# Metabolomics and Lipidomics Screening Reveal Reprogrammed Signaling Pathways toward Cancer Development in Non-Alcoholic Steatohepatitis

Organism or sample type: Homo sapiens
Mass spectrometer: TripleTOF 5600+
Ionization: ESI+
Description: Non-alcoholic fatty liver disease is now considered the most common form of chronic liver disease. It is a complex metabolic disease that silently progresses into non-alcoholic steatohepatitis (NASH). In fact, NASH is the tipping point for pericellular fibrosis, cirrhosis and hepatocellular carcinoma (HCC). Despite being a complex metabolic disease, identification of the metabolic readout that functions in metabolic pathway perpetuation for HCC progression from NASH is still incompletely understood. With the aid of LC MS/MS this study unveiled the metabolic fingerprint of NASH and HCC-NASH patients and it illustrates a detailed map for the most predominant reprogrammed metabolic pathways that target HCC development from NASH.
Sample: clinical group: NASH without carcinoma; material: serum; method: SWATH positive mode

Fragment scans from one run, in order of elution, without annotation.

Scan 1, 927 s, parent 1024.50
mass/charge|abundance
1022.865|33
1021.512|42
1020.465|43
1020.235|40
1015.841|37
1012.250|36
1010.572|37
1007.580|35
1007.414|43
1004.072|43
1002.005|55
1001.606|58
1001.326|38
702.338|89
417.223|33
416.208|100
398.215|42
120.080|35

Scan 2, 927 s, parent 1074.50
mass/charge|abundance
1071.587|41
1070.422|39
1069.631|46
1065.963|67
1064.908|53
1064.364|42
1063.657|51
1062.872|37
1059.632|44
1054.813|75
1054.542|66
1052.186|39
1051.368|47
1050.568|44
815.425|37
703.343|55
702.326|60
416.214|100

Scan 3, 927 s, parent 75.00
mass/charge|abundance
72.078|3
70.065|2
70.044|2
69.042|18
68.050|3
65.035|2
61.029|23
60.053|10
59.048|100
56.049|4
55.054|3
54.034|3
53.038|5
53.000|14
51.020|6
50.017|3

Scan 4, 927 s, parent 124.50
mass/charge|abundance
121.033|16
119.091|5
118.088|100
115.055|5
109.009|5
108.072|5
107.069|13
105.069|5
103.057|6
93.060|8
91.056|6
89.058|8
73.065|7
72.079|8
65.039|9
59.072|14
59.050|23
58.066|58

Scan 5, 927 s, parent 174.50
mass/charge|abundance
165.070|25
163.118|23
163.042|25
162.110|25
158.156|100
158.103|30
149.026|80
143.076|27
135.103|22
135.045|60
133.065|26
121.030|23
117.083|31
114.957|25
105.072|27
102.093|23
91.057|26
84.959|23

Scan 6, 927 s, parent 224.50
mass/charge|abundance
220.183|38
219.176|24
217.109|24
214.254|100
207.172|17
205.161|69
203.142|16
177.057|15
173.085|29
165.054|30
159.068|33
149.024|94
145.101|24
141.002|22
95.085|15
93.072|24
77.039|20
73.066|16

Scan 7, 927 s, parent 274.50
mass/charge|abundance
270.275|3
269.122|2
266.164|2
263.248|3
262.248|7
257.304|5
256.298|26
256.179|4
250.253|6
205.085|6
201.046|3
161.093|3
150.025|9
149.022|100
121.028|4
119.047|4
91.052|2
57.069|2

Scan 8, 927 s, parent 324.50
mass/charge|abundance
321.256|18
320.259|29
315.341|20
314.337|100
312.322|72
312.166|16
311.199|17
309.161|24
307.242|47
305.174|16
303.183|19
174.991|22
131.081|19
112.894|32
107.081|15
98.982|60
81.068|19
59.049|33

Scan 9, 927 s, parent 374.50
mass/charge|abundance
371.325|10
370.298|7
369.268|7
359.300|36
358.297|100
354.240|6
341.206|11
302.190|9
299.222|13
292.200|6
269.270|11
268.264|45
267.128|7
209.132|5
149.025|9
119.050|8
105.071|7
85.028|19

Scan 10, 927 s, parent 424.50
mass/charge|abundance
421.312|9
416.216|13
415.321|14
415.225|40
414.215|100
411.282|14
410.288|10
410.163|21
409.282|32
409.161|79
387.179|17
376.260|18
310.164|11
309.158|49
305.190|11
267.119|28
249.113|12
119.049|21

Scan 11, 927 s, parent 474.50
mass/charge|abundance
472.198|100
471.286|14
468.312|38
467.304|13
467.100|14
465.305|11
461.226|11
456.225|15
446.121|11
445.126|28
429.301|11
429.084|19
341.018|23
300.142|13
299.139|45
287.137|29
194.079|10
184.073|41

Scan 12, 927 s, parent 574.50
mass/charge|abundance
571.322|22
571.233|20
569.295|26
569.206|30
568.252|22
567.393|26
567.241|32
567.168|24
566.382|100
565.346|29
564.351|29
563.335|30
561.319|31
559.328|23
556.131|21
553.291|30
551.292|27
347.297|21

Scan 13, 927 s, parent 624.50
mass/charge|abundance
621.213|31
619.478|21
616.445|21
615.440|30
615.307|41
613.322|31
612.187|39
611.183|56
610.178|100
608.345|23
607.348|73
605.326|28
604.322|55
603.316|67
601.328|31
355.068|66
317.186|54
303.173|23

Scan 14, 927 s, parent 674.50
mass/charge|abundance
670.236|20
668.261|18
667.287|24
663.259|16
661.246|18
660.299|16
659.297|19
657.323|22
657.231|20
655.295|27
653.315|20
652.302|22
651.314|20
651.223|24
299.279|19
298.276|100
281.269|23
280.264|97

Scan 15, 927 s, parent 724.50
mass/charge|abundance
722.414|47
720.404|58
717.374|68
713.235|50
712.320|45
711.385|50
711.316|45
710.360|77
709.418|48
709.311|61
708.396|77
705.339|100
701.320|85
698.798|53
457.204|43
409.162|52
298.271|73
280.258|47

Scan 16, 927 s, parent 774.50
mass/charge|abundance
769.302|18
766.375|11
764.357|15
761.573|16
760.576|29
760.225|20
759.574|37
759.219|17
758.567|100
758.233|27
756.451|19
755.358|14
690.387|11
414.212|21
409.161|41
398.242|11
298.274|10
184.074|40

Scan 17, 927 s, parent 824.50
mass/charge|abundance
821.308|25
817.485|23
812.449|17
808.217|17
807.498|25
806.487|38
805.429|16
801.371|16
800.523|19
781.492|16
547.234|18
455.314|21
427.132|16
426.135|32
425.135|100
416.214|21
409.167|16
120.080|21

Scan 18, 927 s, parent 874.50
mass/charge|abundance
874.497|45
869.451|78
869.023|42
868.519|45
866.549|59
865.424|47
860.453|58
855.272|47
854.511|58
853.579|46
852.408|65
797.424|43
712.345|47
515.044|47
416.216|100
414.219|49
136.077|55
120.080|47

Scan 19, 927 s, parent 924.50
mass/charge|abundance
924.488|74
922.187|51
921.983|61
921.322|49
919.450|49
918.446|61
917.988|61
917.594|51
916.235|82
910.746|63
903.974|49
853.368|47
842.246|47
702.342|76
694.380|52
416.216|100
248.128|59
120.080|64

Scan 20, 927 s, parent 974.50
mass/charge|abundance
971.585|60
971.196|47
970.787|70
967.470|58
966.185|58
961.189|44
958.625|40
954.412|60
950.603|40
900.194|46
898.408|43
844.228|40
703.342|39
702.344|77
694.355|46
416.211|100
136.074|41
120.081|48

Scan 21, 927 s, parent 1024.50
mass/charge|abundance
1021.802|27
1020.748|31
1015.578|31
1014.747|27
1014.053|30
1013.586|35
1013.021|33
1008.290|31
1007.816|29
1006.566|35
1006.478|30
702.334|44
684.324|34
416.211|100
398.211|29
248.125|30
136.075|33
120.079|36

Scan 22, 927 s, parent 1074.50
mass/charge|abundance
1072.394|32
1071.558|33
1066.650|29
1062.986|33
1061.974|33
1058.765|40
1057.562|32
1054.371|29
1053.784|36
1052.299|32
1051.960|34
1051.746|36
1050.934|34
702.341|52
645.322|37
416.216|100
398.193|31
120.081|30

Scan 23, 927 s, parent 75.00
mass/charge|abundance
72.081|3
70.063|10
69.043|17
65.040|3
61.037|9
60.079|6
60.049|9
59.048|100
56.047|4
53.040|5
53.001|7

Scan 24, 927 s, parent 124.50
mass/charge|abundance
122.094|13
121.030|15
118.088|100
114.093|8
108.081|10
100.077|8
93.056|7
91.053|11
79.055|10
78.034|9
73.066|14
72.081|10
70.065|7
65.040|21
59.072|17
59.050|35
58.066|66
55.056|8

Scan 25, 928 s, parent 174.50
mass/charge|abundance
171.148|19
169.089|20
163.040|28
162.114|26
158.155|100
153.065|21
152.062|28
150.028|31
149.023|66
135.045|34
133.067|17
123.108|17
120.081|17
107.051|29
93.062|19
91.055|19
84.959|19
55.054|16

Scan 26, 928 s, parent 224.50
mass/charge|abundance
220.180|19
215.259|21
214.252|100
214.092|16
205.156|47
177.053|16
165.053|21
161.087|17
159.066|36
149.022|95
141.001|21
134.060|20
129.067|16
93.070|26
91.053|28
81.068|24
79.053|22
77.038|30

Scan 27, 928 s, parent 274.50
mass/charge|abundance
270.281|3
266.165|3
262.252|5
257.305|5
256.300|21
251.163|3
250.254|5
205.087|9
201.048|3
150.027|13
149.023|100
133.100|2
121.028|3
119.049|4
112.895|3
81.070|2
57.069|2
55.054|2

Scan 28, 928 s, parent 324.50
mass/charge|abundance
315.347|26
314.345|74
313.336|30
313.168|22
312.327|91
307.248|60
265.192|21
227.124|34
197.928|22
195.105|23
174.992|46
143.088|23
114.894|36
112.896|69
107.087|24
98.984|100
81.073|22
59.050|35

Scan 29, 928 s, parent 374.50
mass/charge|abundance
371.329|8
360.297|6
359.299|30
358.294|100
354.237|5
341.210|6
303.189|4
302.185|13
299.219|13
293.187|10
292.199|6
269.265|7
268.262|32
209.128|5
149.022|7
119.049|8
105.069|7
85.028|20

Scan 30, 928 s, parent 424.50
mass/charge|abundance
421.318|7
417.204|7
416.221|20
415.324|12
415.221|39
414.216|100
410.283|7
410.168|12
409.283|21
409.164|41
387.184|10
377.266|6
376.260|22
310.164|9
309.161|32
267.125|25
249.116|6
119.050|16

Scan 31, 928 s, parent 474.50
mass/charge|abundance
472.196|100
471.284|27
469.307|19
468.308|52
467.093|18
463.265|14
457.222|15
456.223|20
455.310|19
445.119|33
429.298|26
429.090|22
369.120|14
341.014|34
299.137|41
287.139|31
184.072|54
147.066|16

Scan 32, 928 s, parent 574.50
mass/charge|abundance
571.328|33
569.321|32
569.205|71
568.369|34
568.161|30
567.388|32
567.250|39
567.171|34
566.375|100
566.225|45
565.338|27
563.345|37
561.325|49
554.285|36
553.270|61
551.307|29
401.322|29
357.280|46

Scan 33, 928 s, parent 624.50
mass/charge|abundance
621.208|39
617.459|26
615.442|27
615.305|45
613.312|32
612.185|48
611.179|64
610.181|100
608.356|31
607.343|60
604.326|44
603.312|88
602.319|28
601.339|28
482.267|24
478.233|26
355.070|68
317.187|45

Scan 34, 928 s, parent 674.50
mass/charge|abundance
671.333|14
670.396|14
667.443|10
665.265|14
664.365|13
663.423|14
659.309|29
657.346|12
654.266|10
653.300|12
653.238|16
651.301|13
430.093|14
429.092|23
299.277|10
298.276|78
281.270|26
280.266|100

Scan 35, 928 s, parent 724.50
mass/charge|abundance
722.415|54
722.351|42
717.345|52
714.486|45
713.307|38
710.371|47
710.313|50
709.298|100
708.421|65
707.351|71
706.351|41
705.348|46
705.278|46
700.412|37
434.246|46
358.286|39
298.272|43
280.259|41

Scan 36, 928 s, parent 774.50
mass/charge|abundance
769.304|14
768.521|14
765.371|16
764.338|20
760.589|20
760.427|13
759.562|35
759.235|24
758.567|100
758.220|29
756.393|14
753.349|13
751.474|14
477.084|12
414.215|59
409.157|45
398.242|26
184.073|63

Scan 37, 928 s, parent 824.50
mass/charge|abundance
822.528|40
820.546|35
819.507|36
818.495|32
815.392|30
814.573|22
814.450|28
813.499|31
811.823|25
810.455|26
807.003|28
806.492|36
806.431|23
805.480|24
805.077|22
804.430|31
800.471|26
425.139|100

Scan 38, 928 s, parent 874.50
mass/charge|abundance
871.945|54
871.454|64
870.548|47
864.002|46
862.442|46
861.461|51
859.287|56
858.520|49
857.909|81
857.309|64
856.563|72
854.382|51
854.108|58
852.443|46
837.326|61
416.211|100
414.218|59
120.078|52

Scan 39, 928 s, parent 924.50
mass/charge|abundance
922.312|99
921.978|97
920.551|67
913.255|72
910.867|77
909.540|91
909.385|72
908.239|69
908.072|67
906.622|69
905.484|69
904.578|58
702.349|59
696.380|63
692.364|100
684.339|60
416.210|98
120.080|57

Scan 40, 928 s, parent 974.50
mass/charge|abundance
972.737|41
972.322|49
971.795|52
971.455|38
970.153|42
970.001|36
968.852|36
965.471|38
962.966|38
957.441|41
956.102|36
740.340|54
702.341|63
645.314|59
416.208|100
288.149|37
248.124|58
120.081|37

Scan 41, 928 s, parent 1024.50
mass/charge|abundance
1022.055|40
1021.638|36
1019.102|29
1017.791|26
1015.416|28
1014.579|26
1013.694|26
1008.840|29
1003.754|37
1002.656|36
702.337|36
645.328|26
574.269|26
417.224|28
416.212|100
398.200|40
288.151|26
248.121|29

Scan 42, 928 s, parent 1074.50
mass/charge|abundance
1069.302|34
1065.315|35
1064.636|36
1063.102|58
1062.490|29
1061.986|29
1061.291|28
1055.110|34
1053.467|31
1053.245|28
1051.509|29
1051.050|61
1050.772|39
1050.365|29
740.307|30
702.341|33
417.225|27
416.215|100

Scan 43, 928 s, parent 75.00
mass/charge|abundance
72.082|3
70.065|3
70.044|5
69.043|20
68.050|5
65.036|14
61.035|19
60.049|9
59.048|100
58.062|3
58.030|4
57.034|6
53.037|4
53.001|17
50.017|8

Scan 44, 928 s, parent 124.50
mass/charge|abundance
121.028|15
119.087|11
118.087|100
115.057|8
114.093|12
109.009|8
106.066|15
93.053|8
91.054|14
77.038|9
73.064|10
72.081|13
70.065|12
65.039|18
59.073|26
59.050|35
58.066|71
55.057|9

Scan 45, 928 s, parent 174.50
mass/charge|abundance
171.144|26
170.099|21
163.127|27
162.113|31
159.078|21
158.153|100
151.045|26
149.023|94
143.082|26
135.044|64
133.063|38
130.068|23
125.092|29
112.894|27
107.050|21
105.071|21
93.065|22
65.038|29

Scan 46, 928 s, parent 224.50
mass/charge|abundance
222.109|17
220.181|26
219.171|15
217.103|21
216.142|21
215.254|16
214.249|100
214.092|21
207.166|22
206.163|14
205.158|46
183.109|13
177.053|19
165.052|19
159.063|24
158.026|16
149.021|57
141.000|16

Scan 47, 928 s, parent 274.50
mass/charge|abundance
267.143|4
266.159|4
262.252|5
257.302|4
256.298|28
250.254|5
205.084|7
201.048|4
150.026|11
149.022|100
144.174|3
121.029|4
119.048|4
109.098|3
95.085|3
81.068|3
57.070|3
56.048|2

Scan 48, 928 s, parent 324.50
mass/charge|abundance
321.132|22
317.121|20
314.342|70
313.330|30
312.326|100
310.168|23
309.163|31
308.254|27
307.250|61
305.177|24
303.158|20
301.210|23
297.149|27
281.252|22
174.994|25
112.897|27
98.985|54
59.049|22

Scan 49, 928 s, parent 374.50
mass/charge|abundance
371.324|4
370.296|5
360.305|5
359.302|23
358.297|100
302.188|21
299.224|13
293.190|13
292.203|9
275.177|5
269.270|4
268.265|26
209.129|10
149.024|6
119.049|6
105.071|5
85.029|25
57.070|4

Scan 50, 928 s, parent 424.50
mass/charge|abundance
422.319|9
421.316|21
416.215|19
415.316|10
415.218|36
414.216|100
410.284|6
410.164|8
409.287|13
409.162|32
401.207|8
387.183|15
377.259|14
376.259|41
309.160|29
267.119|26
249.109|9
119.049|20

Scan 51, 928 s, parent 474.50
mass/charge|abundance
472.202|100
471.294|19
469.315|15
468.313|44
467.099|17
456.228|22
455.303|15
445.122|31
444.156|18
429.298|34
429.093|19
341.019|28
299.142|51
287.140|25
221.085|14
194.080|15
184.075|44
147.065|16

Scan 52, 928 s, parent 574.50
mass/charge|abundance
571.377|26
569.203|50
568.358|32
567.378|44
567.168|31
566.383|100
566.237|37
564.341|35
563.326|43
562.345|29
561.316|34
559.333|43
556.425|40
553.271|41
551.275|32
365.310|30
358.280|27
357.280|65

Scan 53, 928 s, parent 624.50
mass/charge|abundance
621.211|71
616.451|39
615.316|71
613.322|62
612.185|58
611.186|90
610.188|100
608.360|33
607.348|89
606.382|31
605.332|49
604.322|94
603.315|90
601.323|48
478.233|28
356.074|30
355.072|68
317.188|62

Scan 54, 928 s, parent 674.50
mass/charge|abundance
663.325|10
663.220|11
661.373|12
660.326|12
659.288|29
657.346|15
655.386|10
654.254|10
653.231|12
460.341|10
429.085|18
377.259|10
376.268|15
341.018|11
299.279|14
298.272|79
281.268|15
280.263|100

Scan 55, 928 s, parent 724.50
mass/charge|abundance
720.376|76
719.341|59
717.346|78
715.339|37
714.028|38
713.367|46
710.436|60
709.304|68
708.400|49
705.342|97
704.213|40
702.555|38
702.324|100
701.372|42
701.301|53
358.291|50
313.154|36
184.075|39

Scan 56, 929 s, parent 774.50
mass/charge|abundance
769.312|12
765.363|12
764.357|11
760.581|21
759.572|38
758.574|67
758.386|11
758.220|18
756.460|17
739.452|11
416.217|15
415.222|20
414.215|100
409.162|14
399.246|11
398.243|38
376.259|13
184.073|33

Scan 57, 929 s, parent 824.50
mass/charge|abundance
822.321|37
820.515|55
819.479|48
818.472|71
818.194|49
814.429|40
812.705|37
810.597|37
808.588|50
807.488|43
806.574|36
806.485|73
804.458|61
803.421|46
801.475|44
529.246|42
425.138|100
120.081|35

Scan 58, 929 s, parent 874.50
mass/charge|abundance
871.340|100
870.494|75
870.406|92
867.126|71
865.467|92
864.444|75
859.235|85
857.521|74
856.616|71
856.422|78
853.525|67
853.425|92
851.359|74
425.129|95
416.212|96
414.214|64
398.233|68
120.079|76

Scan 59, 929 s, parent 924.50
mass/charge|abundance
922.979|53
920.303|42
914.626|53
913.115|78
912.159|49
908.521|45
908.276|42
907.277|43
906.460|54
904.474|47
902.855|51
703.323|43
702.341|95
515.038|75
416.211|100
398.202|60
136.076|47
120.079|45

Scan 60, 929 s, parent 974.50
mass/charge|abundance
972.962|59
972.376|45
972.119|45
970.887|51
970.753|49
970.114|66
969.233|68
969.062|75
967.539|49
966.580|45
965.273|45
960.497|66
960.160|85
702.330|100
556.258|54
416.214|98
136.077|54
120.080|57
